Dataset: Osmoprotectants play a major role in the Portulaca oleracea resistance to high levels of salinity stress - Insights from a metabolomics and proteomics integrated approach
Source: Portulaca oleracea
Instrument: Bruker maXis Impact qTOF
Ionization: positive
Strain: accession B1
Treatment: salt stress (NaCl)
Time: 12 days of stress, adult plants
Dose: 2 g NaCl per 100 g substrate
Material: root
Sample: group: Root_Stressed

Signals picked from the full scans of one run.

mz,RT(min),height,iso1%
294.9,5.06,2.0e3,-
435.4,5.06,1.5e3,-
952.4,5.06,1.0e3,-
384.4,5.07,2.2e3,-
439.4,5.07,1.1e3,-
324.2,5.07,9.9e2,-
934.7,5.07,8.8e2,79
836.3,5.08,1.3e3,-
832.7,5.08,8.9e2,-
401.4,5.09,1.5e3,-
362.9,5.09,1.3e3,-
353.3,5.09,8.9e2,-
882.6,5.10,2.3e3,56
451.4,5.10,1.8e3,-
926.2,5.10,9.4e2,-
809.7,5.10,8.2e2,-
1013.2,5.11,1.1e3,-
936.6,5.11,9.1e2,-
307.2,5.12,2.4e3,-
739.2,5.12,9.5e2,-
409.4,5.13,2.4e3,-
882.6,5.13,1.6e3,-
301.1,5.13,1.4e3,-
720.2,5.13,1.4e3,-
430.9,5.13,1.2e3,-
843.7,5.13,1.1e3,-
810.7,5.13,9.9e2,-
831.7,5.13,8.9e2,-
766.6,5.13,8.9e2,-
495.8,5.13,8.3e2,-
1071.8,5.14,1.0e3,-
315.2,5.14,9.7e2,-
308.2,5.14,9.6e2,-
817.3,5.14,8.5e2,-
437.3,5.15,2.5e3,41
371.3,5.15,2.3e3,-
294.9,5.15,2.3e3,-
306.1,5.15,1.9e3,-
838.6,5.15,1.3e3,-
935.7,5.15,1.2e3,76
450.3,5.15,2.1e3,-
821.7,5.15,1.2e3,-
913.8,5.15,1.0e3,-
453.8,5.15,9.3e2,-
906.7,5.15,8.6e2,-
1071.3,5.16,8.6e2,-
789.6,5.17,1.3e3,-
327.2,5.18,1.8e3,-
905.7,5.18,1.2e3,-
549.4,5.18,9.2e2,-
681.2,5.18,8.7e2,-
431.2,5.18,8.6e2,-
359.3,5.19,1.1e3,-
1012.7,5.19,8.8e2,-
856.0,5.19,8.6e2,-
809.6,5.19,8.4e2,-
855.6,5.20,1.2e3,-
362.9,5.20,1.2e3,-
875.3,5.20,9.8e2,-
468.4,5.20,9.5e2,-
817.3,5.20,8.4e2,-
506.9,5.20,8.3e2,-
323.1,5.20,2.3e3,-
430.9,5.20,1.2e3,-
681.8,5.20,9.3e2,-
307.2,5.21,2.6e3,-
788.6,5.21,2.2e3,-
313.2,5.22,1.4e3,-
543.4,5.22,8.7e2,-
327.2,5.23,1.7e3,-
913.7,5.23,1.0e3,-
542.4,5.25,1.6e3,-
1027.8,5.25,1.0e3,83
617.5,5.25,1.1e3,-
378.9,5.25,9.6e2,-
751.5,5.25,9.4e2,-
810.1,5.25,8.5e2,-
307.2,5.26,2.3e3,-
410.4,5.26,1.6e3,-
1013.7,5.26,1.0e3,-
482.4,5.26,1.0e3,-
975.8,5.26,1.0e3,81
555.4,5.26,9.9e2,-
719.9,5.28,1.3e3,-
836.6,5.28,8.4e2,-
967.8,5.29,2.2e3,64
473.8,5.29,1.1e3,-
1041.8,5.29,9.7e2,100
539.4,5.30,1.9e3,56
839.1,5.30,1.0e3,-
430.9,5.30,9.2e2,-
550.6,5.30,8.7e2,-
301.1,5.31,1.4e3,-
362.9,5.31,1.2e3,-
327.2,5.32,1.3e3,-
634.5,5.32,8.3e2,-
752.0,5.33,8.5e2,-
575.5,5.34,2.3e3,49
925.7,5.34,9.9e2,-
337.3,5.35,2.4e3,-
855.3,5.35,1.0e3,-
593.5,5.35,1.2e3,-
489.8,5.35,1.1e3,-
307.2,5.36,2.4e3,-
327.2,5.36,1.4e3,-
780.6,5.36,1.0e3,-
371.3,5.37,2.5e3,-
362.9,5.38,1.4e3,-
681.2,5.38,9.7e2,-
372.3,5.39,1.3e3,-
797.2,5.39,1.1e3,-
926.2,5.40,1.2e3,-
797.9,5.40,8.3e2,-
289.2,5.42,2.2e3,-
914.0,5.42,8.8e2,-
339.3,5.43,9.1e2,-
642.6,5.43,8.8e2,-
299.9,5.43,8.6e2,-
432.4,5.43,8.2e2,-
1071.3,5.44,9.5e2,-
701.2,5.44,8.5e2,-
549.4,5.45,1.0e3,-
836.6,5.45,9.2e2,-
739.2,5.45,9.1e2,-
327.2,5.45,1.9e3,-
461.4,5.45,1.1e3,-
308.2,5.46,8.4e2,-
1012.7,5.46,8.3e2,-
722.6,5.47,1.6e3,69
424.9,5.47,1.4e3,-
816.6,5.47,9.8e2,-
700.6,5.48,2.3e3,55
636.6,5.48,1.8e3,-
286.1,5.48,1.0e3,-
744.7,5.48,9.1e2,-
658.5,5.48,8.3e2,-
371.3,5.49,2.2e3,-
285.0,5.49,1.9e3,-
437.4,5.49,1.6e3,-
301.1,5.49,1.4e3,-
678.6,5.49,1.0e3,-
378.9,5.49,1.0e3,-
360.3,5.49,9.7e2,-
739.8,5.49,9.4e2,-
952.4,5.49,8.3e2,-
415.3,5.49,8.2e2,-
327.2,5.50,1.6e3,-
362.9,5.50,1.3e3,-
367.1,5.50,9.2e2,-
778.6,5.51,1.2e3,-
345.1,5.51,1.0e3,-
700.5,5.51,9.4e2,-
797.9,5.51,8.2e2,-
570.4,5.52,2.4e3,-
371.3,5.52,2.3e3,-
641.5,5.52,2.2e3,53
359.3,5.52,1.0e3,-
739.9,5.52,9.8e2,-
875.3,5.52,9.4e2,-
637.5,5.52,8.9e2,-
954.7,5.52,8.7e2,-
285.0,5.53,1.5e3,-
642.5,5.53,1.3e3,-
933.3,5.53,8.5e2,-
301.1,5.54,1.7e3,-
971.7,5.54,8.6e2,-
657.5,5.55,2.2e3,-
327.2,5.55,1.6e3,-
739.2,5.55,8.7e2,-
438.4,5.55,1.0e3,-
415.3,5.55,9.9e2,-
571.4,5.55,9.1e2,-
489.8,5.55,8.9e2,-
453.3,5.55,8.8e2,-
329.2,5.56,2.0e3,-
722.6,5.56,1.5e3,-
797.2,5.56,1.0e3,58
406.3,5.56,8.3e2,-
723.6,5.57,1.1e3,-
452.3,5.57,1.0e3,-
354.3,5.57,1.0e3,-
430.9,5.57,8.8e2,-
371.3,5.58,2.6e3,-
817.3,5.58,1.2e3,-
868.7,5.59,1.0e3,-
751.5,5.59,9.2e2,-
301.1,5.60,1.9e3,-
700.8,5.60,1.2e3,-
438.4,5.60,8.4e2,-
286.1,5.61,1.1e3,-
483.4,5.62,1.1e3,-
523.9,5.62,1.0e3,-
681.2,5.62,9.4e2,-
874.6,5.62,9.3e2,-
896.6,5.62,8.8e2,-
642.8,5.62,8.2e2,-
983.7,5.63,1.0e3,-
362.9,5.64,1.3e3,-
486.3,5.64,9.0e2,-
835.9,5.64,8.5e2,-
433.3,5.65,1.0e3,-
868.7,5.65,1.6e3,55
858.7,5.65,1.3e3,71
914.0,5.65,9.8e2,-
846.7,5.65,8.4e2,-
323.1,5.66,2.5e3,-
880.7,5.66,1.8e3,56
441.4,5.66,1.2e3,-
423.4,5.66,1.2e3,-
430.9,5.66,1.1e3,-
336.9,5.66,8.8e2,-
875.0,5.66,8.4e2,-
468.4,5.67,1.0e3,-
836.6,5.67,8.2e2,-
1522.0,5.69,9.2e2,-
295.9,5.69,9.0e2,-
360.3,5.70,9.2e2,-
327.2,5.70,1.6e3,-
458.2,5.70,9.4e2,-
471.8,5.72,2.3e3,-
664.5,5.72,1.2e3,-
431.2,5.72,1.0e3,-
814.6,5.72,8.8e2,-
430.9,5.72,8.7e2,-
388.3,5.73,1.0e3,-
353.3,5.73,1.0e3,-
839.1,5.73,1.0e3,-
875.0,5.74,1.0e3,-
495.8,5.74,9.6e2,-
797.9,5.74,8.7e2,-
379.0,5.74,8.6e2,-
777.9,5.75,1.1e3,-
549.4,5.75,1.0e3,-
307.2,5.75,2.1e3,-
954.7,5.75,8.8e2,-
327.2,5.76,1.9e3,-
301.1,5.76,1.4e3,-
913.7,5.76,1.0e3,-
438.4,5.76,9.7e2,-
971.7,5.77,9.2e2,-
926.2,5.77,8.9e2,-
836.3,5.78,1.3e3,-
307.2,5.79,2.5e3,-
662.1,5.79,9.9e2,-
661.8,5.79,9.3e2,-
856.0,5.80,1.4e3,-
1071.3,5.80,1.1e3,-
984.2,5.80,1.0e3,-
371.3,5.80,2.7e3,-
565.6,5.81,1.5e3,-
933.0,5.81,1.2e3,-
739.9,5.81,9.6e2,-
359.3,5.81,8.4e2,-
433.3,5.81,8.4e2,-
329.2,5.82,2.3e3,-
327.1,5.82,1.4e3,-
301.1,5.83,1.7e3,-
874.6,5.83,9.6e2,-
307.2,5.84,2.4e3,-
835.9,5.84,1.2e3,-
955.2,5.84,9.1e2,-
892.5,5.85,1.8e3,-
657.5,5.85,9.7e2,-
925.7,5.85,9.2e2,-
933.3,5.85,8.4e2,-
1070.8,5.85,8.4e2,-
285.0,5.85,1.9e3,-
751.5,5.85,8.4e2,-
315.2,5.86,9.5e2,-
430.9,5.86,8.9e2,-
362.9,5.87,1.6e3,-
629.5,5.87,1.0e3,-
353.3,5.87,8.6e2,-
893.5,5.88,2.6e3,77
307.2,5.88,2.6e3,-
299.9,5.88,1.3e3,-
797.9,5.88,1.0e3,-
778.6,5.88,9.7e2,-
784.6,5.89,9.1e2,-
286.1,5.90,9.7e2,-
894.3,5.90,1.2e3,-
700.8,5.90,1.1e3,-
323.1,5.91,2.6e3,-
391.3,5.91,9.3e2,-
331.0,5.92,1.2e3,-
874.6,5.92,9.6e2,-
1099.8,5.92,8.4e2,-
914.0,5.93,8.7e2,-
498.9,5.93,8.2e2,-
483.4,5.94,1.3e3,-
586.5,5.94,8.4e2,-
549.4,5.95,1.0e3,-
313.2,5.95,1.1e3,-
591.5,5.96,1.5e3,-
759.2,5.97,1.4e3,-
468.4,5.97,9.4e2,-
838.6,5.97,8.4e2,-
675.2,5.98,1.1e3,-
506.9,5.98,9.1e2,-
913.3,5.98,8.6e2,-
586.5,5.98,8.6e2,-
301.1,5.99,1.7e3,-
327.2,5.99,1.4e3,-
430.9,5.99,1.0e3,-
413.4,5.99,9.3e2,-
433.3,5.99,9.1e2,-
897.1,5.99,9.1e2,-
816.9,6.00,1.5e3,-
339.3,6.00,1.3e3,-
983.7,6.00,8.8e2,-
489.8,6.00,8.7e2,-
313.2,6.00,8.5e2,-
495.8,6.00,9.1e2,-
875.6,6.01,8.4e2,-
362.9,6.02,1.2e3,-
797.2,6.02,1.0e3,-
297.2,6.02,9.7e2,-
758.9,6.03,1.4e3,-
601.5,6.04,1.2e3,-
952.7,6.04,8.6e2,-
336.9,6.04,8.3e2,-
327.2,6.05,1.5e3,-
971.7,6.05,1.0e3,-
430.9,6.05,9.5e2,-
313.2,6.05,9.4e2,-
720.2,6.05,9.2e2,-
856.0,6.05,9.2e2,-
307.2,6.05,2.2e3,-
301.1,6.05,1.9e3,-
483.4,6.05,1.8e3,-
704.5,6.05,1.3e3,-
739.2,6.05,1.1e3,-
875.0,6.05,1.0e3,-
308.2,6.05,9.4e2,-
925.7,6.05,9.2e2,-
285.0,6.06,1.7e3,-
362.9,6.06,1.3e3,-
607.5,6.06,1.3e3,51
286.1,6.07,1.3e3,-
700.5,6.08,1.0e3,-
926.2,6.08,9.6e2,-
509.8,6.08,9.2e2,-
490.9,6.08,9.1e2,-
327.2,6.10,1.8e3,-
313.3,6.10,1.2e3,-
894.0,6.10,9.1e2,-
413.4,6.10,1.9e3,-
483.4,6.10,1.3e3,-
431.2,6.10,1.2e3,-
839.1,6.10,1.1e3,-
933.3,6.10,9.4e2,-
323.1,6.11,2.1e3,-
1042.7,6.11,9.6e2,-
913.3,6.11,8.9e2,-
545.5,6.11,8.6e2,-
344.2,6.12,1.3e3,-
362.9,6.12,1.1e3,-
354.3,6.12,9.5e2,-
461.4,6.12,9.4e2,-
285.0,6.13,1.5e3,-
835.9,6.13,1.0e3,-
810.1,6.14,8.4e2,-
323.1,6.14,2.5e3,-
791.6,6.14,1.4e3,-
353.3,6.14,9.4e2,-
329.2,6.15,2.4e3,31
301.1,6.15,1.7e3,-
617.5,6.15,1.5e3,-
875.6,6.15,1.1e3,-
661.8,6.15,1.0e3,-
430.9,6.15,8.8e2,-
704.6,6.16,2.5e3,58
327.2,6.16,1.5e3,-
777.9,6.16,1.1e3,-
388.2,6.16,1.1e3,-
778.6,6.16,1.0e3,-
809.6,6.16,9.2e2,-
414.4,6.16,8.2e2,-
836.6,6.17,9.8e2,-
897.1,6.17,8.5e2,-
720.6,6.18,1.7e3,54
429.4,6.18,1.7e3,-
612.6,6.18,1.1e3,-
307.2,6.19,2.5e3,-
838.6,6.19,1.2e3,-
682.6,6.19,2.4e3,65
286.1,6.19,9.4e2,-
874.9,6.20,1.1e3,-
933.0,6.20,9.7e2,-
526.4,6.20,9.6e2,-
751.5,6.20,8.8e2,-
1071.3,6.20,8.2e2,-
327.2,6.22,1.6e3,-
372.3,6.22,1.3e3,-
411.4,6.22,8.7e2,-
359.3,6.23,9.6e2,-
633.5,6.24,2.1e3,51
617.5,6.24,1.9e3,50
791.6,6.24,1.7e3,-
874.8,6.24,9.7e2,-
